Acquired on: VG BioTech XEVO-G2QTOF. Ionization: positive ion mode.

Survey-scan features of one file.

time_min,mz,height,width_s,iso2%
3.32,602.239,9.7e2,2,-
3.32,209.155,7.4e2,1,-
3.33,623.277,1.3e3,1,-
3.33,359.170,7.3e2,2,-
3.33,438.194,6.4e2,3,-
3.33,171.135,6.2e2,0,-
3.33,373.068,9.0e2,2,-
3.34,420.185,7.4e2,1,-
3.34,207.066,6.2e2,3,-
3.34,1219.302,1.5e3,2,-
3.34,623.266,1.4e3,1,-
3.34,481.182,1.3e3,1,-
3.34,1220.326,7.3e2,2,-
3.34,178.057,1.1e3,2,-
3.34,209.152,7.0e2,1,-
3.34,578.227,6.6e2,1,-
3.34,1220.310,9.1e2,1,-
3.34,199.132,7.4e2,1,-
3.34,396.257,5.6e2,2,-
3.35,441.120,7.4e2,2,-
3.35,642.296,8.6e2,3,-
3.35,578.236,7.4e2,1,-
3.35,481.174,1.0e3,1,-
3.35,625.302,1.5e3,1,-
3.35,171.138,1.4e3,2,-
3.35,261.086,6.4e2,2,-
3.35,179.108,7.8e2,1,-
3.35,127.111,7.6e2,2,-
3.36,1219.266,6.4e2,0,-
3.36,174.136,6.5e2,2,-
3.36,415.135,8.7e2,2,-
3.36,1220.298,6.4e2,1,-
3.36,389.157,1.3e3,3,-
3.36,1027.445,6.4e2,2,-
3.37,1000.452,9.8e2,1,-
3.37,974.474,9.7e2,2,-
3.37,588.263,9.0e2,2,-
3.37,434.280,5.8e2,1,-
3.37,423.203,8.9e2,1,-
3.37,627.280,1.6e3,1,-
3.37,1000.469,9.6e2,1,28
3.37,294.636,5.9e2,2,-
3.37,404.197,5.8e2,2,-
3.38,519.246,7.0e2,1,-
3.38,151.115,6.0e2,1,-
3.38,423.191,5.9e2,1,-
3.38,147.115,5.7e2,3,-
3.38,185.081,5.5e2,1,-
3.38,133.102,9.8e2,4,-
3.38,404.181,5.7e2,3,-
3.38,365.133,6.0e2,3,-
3.38,176.153,6.0e2,1,-
3.38,979.370,1.1e3,2,-
3.38,371.205,5.9e2,1,-
3.39,627.289,1.7e3,3,-
3.39,434.277,9.5e2,2,-
3.39,355.100,8.7e2,1,-
3.39,1014.505,6.9e2,1,-
3.39,979.407,6.5e2,2,-
3.39,393.066,6.0e2,1,-
3.39,976.382,8.3e2,1,-
3.39,638.257,5.9e2,1,-
3.40,979.387,9.8e2,1,-
3.40,423.206,7.0e2,1,-
3.40,151.111,1.3e3,3,-
3.40,353.086,1.0e3,1,-
3.40,609.277,9.5e2,3,-
3.40,976.363,8.5e2,2,-
3.40,285.632,5.8e2,1,-
3.40,167.143,1.8e3,3,-
3.41,609.299,1.1e3,2,-
3.41,393.062,7.6e2,1,-
3.41,151.114,6.7e2,1,-
3.41,179.034,1.5e3,3,-
3.41,622.277,7.1e2,1,-
3.41,481.095,6.9e2,2,-
3.41,656.281,5.7e2,1,-
3.42,139.075,5.9e2,4,-
3.42,227.163,1.2e3,1,-
3.42,185.081,5.9e2,2,-
3.42,319.045,1.8e3,2,-
3.42,438.201,9.5e2,1,-
3.42,609.285,7.4e2,1,-
3.43,588.266,1.1e3,2,-
3.43,506.168,8.2e2,2,-
3.43,528.275,5.7e2,2,-
3.43,330.175,7.3e2,1,-
3.43,643.308,5.6e2,1,-
3.43,622.272,1.6e3,1,-
3.43,438.193,1.3e3,2,-
3.43,151.075,9.4e2,3,-
3.44,641.288,5.6e2,2,-
3.44,195.066,8.9e2,2,-
3.44,430.233,8.1e2,1,-
3.44,330.169,6.6e2,1,-
3.44,458.254,6.0e2,2,-
3.44,195.061,8.7e2,1,-
3.44,608.270,8.2e2,1,-
3.44,640.296,9.6e2,1,-
3.45,388.211,1.0e3,1,-
3.45,430.227,1.4e3,3,-
3.45,791.202,1.2e3,1,-
3.45,638.264,1.1e3,3,-
3.45,426.156,6.3e2,1,-
3.45,191.136,5.6e2,1,-
3.45,451.158,1.5e3,1,12
3.45,330.190,1.4e3,3,-
3.45,216.122,8.5e2,3,-
3.45,150.100,7.0e2,2,-
3.46,147.117,1.2e3,3,-
3.46,433.268,6.5e2,1,-
3.46,626.296,6.3e2,1,-
3.46,607.288,6.0e2,1,-
3.46,165.092,5.7e2,2,-
3.46,606.296,8.3e2,1,-
3.47,769.326,1.6e3,1,30
3.47,451.157,1.4e3,1,-
3.47,123.080,1.4e3,3,-
3.47,791.210,1.3e3,3,-
3.47,826.303,6.7e2,2,-
3.47,119.085,1.2e3,3,-
3.47,190.130,1.0e3,2,-
3.47,426.164,8.8e2,1,-
3.47,388.218,6.8e2,1,-
3.47,607.266,6.6e2,1,-
3.47,179.143,1.7e3,3,-
3.47,508.182,1.3e3,3,-
3.47,773.403,7.1e2,2,-
3.47,95.085,1.2e3,3,-
3.47,638.274,7.9e2,1,-
3.47,136.120,6.6e2,1,-
3.47,150.097,6.3e2,2,-
3.47,770.322,6.7e2,1,-
3.47,137.094,6.4e2,1,-
3.47,374.218,6.3e2,1,-
3.47,409.183,6.0e2,2,-
3.47,608.275,5.9e2,1,-
3.48,440.115,8.3e2,3,-
3.48,151.148,7.6e2,2,-
3.48,230.175,7.4e2,2,-
3.48,165.127,1.8e3,3,-
3.48,374.224,6.5e2,0,-
3.48,389.215,8.5e2,2,-
3.48,440.109,7.8e2,1,-
3.48,791.185,6.5e2,1,-
3.48,216.125,5.8e2,1,-
3.49,158.962,1.1e3,4,-
3.49,227.165,9.1e2,3,-
3.49,608.289,6.4e2,1,-
3.49,175.146,6.0e2,1,-
3.49,640.282,1.0e3,1,-
3.49,499.190,9.2e2,3,-
3.49,769.310,7.7e2,1,-
3.50,177.056,7.9e2,1,-
3.50,551.247,1.2e3,3,-
3.50,640.297,7.2e2,2,-
3.51,137.096,1.0e3,3,-
3.51,388.201,5.9e2,1,-
3.51,735.320,5.7e2,1,-
3.51,233.084,7.2e2,3,-
3.52,476.202,5.5e2,1,-
3.52,339.112,8.8e2,2,-
3.52,359.163,7.7e2,1,-
3.52,735.306,6.1e2,1,-
3.52,227.168,5.8e2,2,-
3.52,735.332,6.4e2,1,-
3.52,425.155,5.5e2,1,-
3.53,506.205,7.4e2,2,-
3.53,476.193,7.4e2,3,-
3.53,409.122,6.4e2,1,-
3.53,293.105,7.4e2,2,-
3.53,590.276,5.6e2,1,-
3.54,1203.310,8.1e2,2,-
3.54,606.277,7.9e2,3,-
3.54,609.294,1.1e3,1,-
3.54,448.215,5.6e2,1,-
3.55,629.304,6.7e2,2,-
3.55,606.268,6.6e2,2,-
3.55,191.143,1.7e3,3,-
3.55,624.287,1.6e3,2,-
3.55,163.041,1.0e3,1,-
3.55,919.256,7.9e2,2,-
3.55,609.284,8.7e2,1,-
3.55,153.052,7.7e2,1,-
3.55,209.152,6.9e2,1,-
3.56,173.133,1.1e3,3,-
3.56,225.146,7.3e2,2,-
3.56,189.128,8.5e2,3,-
3.56,133.101,8.4e2,3,-
3.57,628.314,1.0e3,1,-
3.57,375.163,8.6e2,3,-
3.57,293.101,7.4e2,3,-
3.57,145.049,7.4e2,3,-
3.57,163.039,1.3e3,2,-
3.57,1072.436,8.3e2,1,-
3.57,259.081,7.6e2,3,-
3.57,624.289,9.0e2,2,-
3.57,189.125,7.5e2,1,-
3.57,225.151,7.4e2,2,-
3.58,97.028,9.9e2,2,-
